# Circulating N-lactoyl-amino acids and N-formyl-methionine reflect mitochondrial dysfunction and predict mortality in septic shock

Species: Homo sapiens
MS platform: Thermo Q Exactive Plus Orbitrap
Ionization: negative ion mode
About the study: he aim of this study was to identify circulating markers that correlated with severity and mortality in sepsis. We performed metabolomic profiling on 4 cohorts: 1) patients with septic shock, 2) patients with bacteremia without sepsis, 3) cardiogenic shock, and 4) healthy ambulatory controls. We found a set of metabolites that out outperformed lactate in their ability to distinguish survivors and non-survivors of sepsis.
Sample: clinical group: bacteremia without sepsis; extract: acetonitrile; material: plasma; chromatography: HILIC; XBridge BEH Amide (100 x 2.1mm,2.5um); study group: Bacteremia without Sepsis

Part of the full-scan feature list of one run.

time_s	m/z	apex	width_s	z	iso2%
207	187.019	7.9e4	11	-	-
207	193.013	7.8e4	9	-	-
207	241.092	3.1e4	10	-	-
208	305.055	8.7e5	9	1	32
208	137.036	1.1e5	12	-	-
208	97.005	6.2e4	9	-	-
208	293.055	5.2e4	7	-	-
208	162.042	3.2e4	9	-	-
208	195.010	3.1e4	5	-	-
209	257.078	3.4e4	7	-	-
210	248.023	2.8e4	10	-	-
212	151.040	1.9e5	29	1	-
213	619.289	1.6e5	5	1	-
213	107.050	8.0e4	28	-	-
213	411.108	6.0e4	9	-	-
213	239.060	2.6e4	6	-	-
214	215.015	4.5e5	9	1	37
214	496.308	4.1e5	6	1	-
214	211.002	2.9e5	7	-	-
214	199.954	1.2e5	26	-	-
214	212.999	1.1e5	9	-	-
214	332.077	4.7e4	11	-	-
215	183.052	1.5e5	11	-	-
215	80.965	1.3e5	4	-	-
215	595.289	9.4e4	5	-	-
215	232.925	4.4e4	22	-	-
217	77.016	2.8e5	9	-	-
217	125.900	6.3e4	15	-	-
217	258.975	3.9e4	16	-	-
217	205.123	2.5e4	14	-	-
218	543.297	7.3e5	5	1	28
218	140.976	4.8e5	27	1	-
218	243.135	4.0e5	6	-	-
218	293.066	3.3e5	7	1	35
218	193.979	2.1e5	22	-	-
218	180.053	1.5e5	9	-	-
218	507.320	1.4e5	5	-	-
218	267.035	1.3e5	9	-	-
218	99.926	8.1e4	27	-	-
218	266.039	3.3e4	5	-	-
